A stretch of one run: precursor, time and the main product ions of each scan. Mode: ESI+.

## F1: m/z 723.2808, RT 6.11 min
strong (>30%): 381.110
medium (5-30%): 382.112 383.110

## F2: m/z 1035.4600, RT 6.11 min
strong (>30%): 693.279 694.284 423.171 405.161 387.152 369.145
medium (5-30%): 163.075 695.282 351.126 571.238 105.032 370.147 696.276 360.186 367.139 590.244 509.183 388.150 491.179 352.130 106.035 691.277 291.075 573.246 398.201 591.266 173.069 711.288 189.140 365.139 435.157 553.324 692.293 695.364 273.007 281.215

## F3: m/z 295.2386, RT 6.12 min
strong (>30%): 277.217 151.111 278.220
medium (5-30%): 259.206 249.221 231.209 125.095 207.133 161.132 109.101 133.101 121.100 221.154 111.081 152.116 175.147 135.119 215.016 175.110 149.132 260.204 93.072 134.102 173.132 193.115 279.224 105.070 235.165 137.130 147.118 163.149 179.142 217.194 153.092 181.117 189.130

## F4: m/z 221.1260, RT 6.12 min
strong (>30%): 105.034 163.075
medium (5-30%): 215.021 106.037 179.002 164.082 219.036 160.995 166.002 209.067
weak (<5%): 219.217 107.048 95.087 116.999 127.955 165.084 197.014 198.994 210.034

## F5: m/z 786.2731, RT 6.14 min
strong (>30%): 462.107 444.097
medium (5-30%): 179.001 105.033 445.094 163.074 464.107 177.091 197.010 319.044 463.109 399.105 283.035 365.137 175.110 443.083 215.021 244.073 255.047 197.080 280.255 362.126 180.006 259.169 390.970 503.137 333.200 525.404 590.694 737.810 755.412 242.000 257.243 290.218 294.327 769.350

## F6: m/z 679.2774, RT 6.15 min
strong (>30%): 365.137
medium (5-30%): 337.105 366.139 338.107

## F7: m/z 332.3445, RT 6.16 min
strong (>30%): 149.059 105.034
medium (5-30%): 150.062 293.209 175.144 106.039 151.064 273.132 235.143 117.008 253.016 108.040 115.074 215.185 265.098 309.065 91.053 107.087 127.003 325.184 131.066 161.130 165.163 195.001 236.159 239.098 241.267 330.191 240.270

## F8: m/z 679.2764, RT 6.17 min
strong (>30%): 365.137 337.103
medium (5-30%): 366.137 338.109
weak (<5%): 367.141

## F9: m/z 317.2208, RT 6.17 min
strong (>30%): 149.060 105.033
medium (5-30%): 150.063 245.226 263.230 121.097 240.098 165.130 297.127 107.028 139.112 179.151 178.090 173.095 315.273 95.089 189.168 210.095 162.136 171.038 206.202 296.206 297.199 109.099 155.106 160.027 173.132 117.002 203.184 282.918 217.122

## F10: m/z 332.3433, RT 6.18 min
strong (>30%): 149.060
medium (5-30%): 105.033 150.064 167.111 181.816 149.131 91.053
weak (<5%): 151.994 194.114 215.011 106.035 121.095 279.224 240.268

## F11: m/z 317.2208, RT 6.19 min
strong (>30%): 149.060 150.062
medium (5-30%): 105.033 97.100 151.114 245.226 125.094 151.069 273.069 165.163 203.178 120.091 153.126 98.976 177.163 284.083 124.118 137.137 264.057 91.053 125.134 183.140 241.193 263.236 95.087 119.088 141.088 161.128 222.192 225.180 106.037 118.153 133.100 181.156 203.110 207.142

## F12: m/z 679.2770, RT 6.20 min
strong (>30%): 365.135 366.141 337.104
weak (<5%): 338.110 367.148

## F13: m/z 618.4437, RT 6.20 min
strong (>30%): 438.359 439.364
medium (5-30%): 601.407 456.369 321.239 600.414 322.237 138.091 156.104 365.136 337.205 440.350 441.358 379.157 99.107 122.073 191.142 365.264 337.105 341.195 601.461 602.440 94.065 116.075 297.172 321.167 108.079 348.187 420.341 522.751 591.299 149.122 292.029 318.214 463.796 516.307

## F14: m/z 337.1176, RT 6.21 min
strong (>30%): 335.129
medium (5-30%): 335.222 295.169 123.116 257.259 304.680 104.983 319.200 97.964 267.233 278.232 289.216 245.234 280.062 321.281 335.185

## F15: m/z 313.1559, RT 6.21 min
strong (>30%): 149.060 149.024
medium (5-30%): 105.033 91.055 277.221 149.132 150.025 205.092 160.986 161.130 169.116 275.202 155.108 175.971 179.105 191.989 215.183 223.171 281.251 293.019 112.985
weak (<5%): 150.064

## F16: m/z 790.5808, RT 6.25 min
strong (>30%): 227.201
medium (5-30%): 228.202 773.530 447.273 775.509 787.452 313.210 315.156 599.994 750.856 780.347 123.116 126.101 149.968 295.156 353.218 365.135 373.083 579.350 610.294 293.230 338.208 344.966 401.238 411.175 112.084 241.122 245.062 279.164 477.151 534.264 145.098 193.068 281.141 311.180 345.210

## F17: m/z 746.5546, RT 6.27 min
strong (>30%): 227.200
medium (5-30%): 729.496 228.206 335.184 730.502 224.072 249.037 403.283 607.336 729.438 261.111 183.097 269.098 478.737 549.495 357.271 620.791 125.098 201.120 405.306 488.940 608.856 138.065 163.073 133.083 257.144 407.362 438.200 463.260 589.352 743.947 218.085 260.021 287.164 397.238 487.008

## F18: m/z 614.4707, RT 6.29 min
strong (>30%): 227.200 337.104
medium (5-30%): 597.421 228.204 338.106
weak (<5%): 598.422 301.139

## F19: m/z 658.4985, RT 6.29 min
strong (>30%): 227.200
medium (5-30%): 228.202 641.450 365.143 381.123 656.502 639.432 261.111 398.115 382.112 380.111 253.074 235.063 518.296 522.823 174.083 271.084 106.037 447.322 226.878 642.450 104.066 241.005 157.122 318.681 168.063 233.037
weak (<5%): 141.088 167.072 257.230 342.206 368.173 134.103 143.069 215.165 245.150

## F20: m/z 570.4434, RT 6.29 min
strong (>30%): 227.201
medium (5-30%): 553.395 149.024 228.203 554.397 279.160 359.275
weak (<5%): 205.088

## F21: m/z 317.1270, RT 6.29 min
strong (>30%): 149.058 105.033
medium (5-30%): 150.061 297.064 251.088 196.044 269.056 245.919 192.017 218.000 223.037 151.061 177.093 208.992 315.184 315.339 144.995 173.119 242.108 267.052 301.157 165.132 204.001 260.056 302.138 125.096 183.108 153.121 270.941 309.048 314.333 315.367 301.133
weak (<5%): 279.048

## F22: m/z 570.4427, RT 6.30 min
strong (>30%): 227.200 553.393
medium (5-30%): 228.203 554.399 177.112 359.277
weak (<5%): 221.138 133.085

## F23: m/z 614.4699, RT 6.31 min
strong (>30%): 337.106 227.198 597.417
medium (5-30%): 228.202 595.402 338.112 227.132 578.399 598.423 359.281 133.098 285.169 319.232 143.096 357.850 180.126 579.391 219.102 251.182 302.138 379.315 135.114 197.122 213.128 297.134 159.042 159.110 199.104 301.148 367.208 425.245 596.415 611.759 125.105 333.163 442.163

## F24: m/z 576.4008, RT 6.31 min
strong (>30%): 371.240 365.134 337.102 301.141 125.095 227.132 541.334 415.234 372.250 261.108 499.344 542.339 397.220 102.024 253.082 332.275 361.232 557.315 190.118 230.151 250.149 105.036 245.037 319.231 418.224 433.226 472.774 501.341 91.053 233.232 239.092 285.161 432.234
medium (5-30%): 213.091 283.152 482.333

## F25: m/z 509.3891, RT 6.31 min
strong (>30%): 227.202
medium (5-30%): 228.209 233.075 487.820 495.362 187.024 477.329 433.752 207.034 111.093 133.085 193.162 207.102 383.170 91.057 124.080 301.138 337.101 401.319 177.107 507.254 105.064 136.084 143.105 265.147 388.285 419.266 490.819 507.393 143.086 293.209 453.220 506.827 507.350 125.092 168.107

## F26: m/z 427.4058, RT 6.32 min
strong (>30%): 324.326
medium (5-30%): 325.329

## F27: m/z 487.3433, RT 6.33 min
strong (>30%): 485.335 121.099 258.993 437.184 443.202 183.151 420.177 269.193 169.080 181.125 250.177 426.215 406.155 451.280 207.074 338.073 120.089 194.100 424.174 451.343 111.116 126.983 149.100 165.089 239.178 265.144 313.263 371.212 471.237 483.941 229.208 237.165 278.006 373.249 384.732 426.162

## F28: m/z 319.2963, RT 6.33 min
strong (>30%): 151.095 133.085 152.099 295.177 298.146
medium (5-30%): 165.025 171.027 199.165 256.229 111.116 136.927 281.138 241.119 245.066 95.083 169.196 227.049 317.214

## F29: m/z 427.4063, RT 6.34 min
strong (>30%): 324.326
medium (5-30%): 325.329

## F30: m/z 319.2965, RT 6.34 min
strong (>30%): 151.096 151.073 96.934 276.226 251.913 308.192 160.017 193.075 213.012 263.087 113.133 281.808 289.693
medium (5-30%): 213.137 107.069 209.188 239.138 295.153 163.074 211.949 216.149 225.213 279.032 133.081

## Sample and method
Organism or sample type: Homo sapiens
Acquired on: maXis
Material: skin swab
Title: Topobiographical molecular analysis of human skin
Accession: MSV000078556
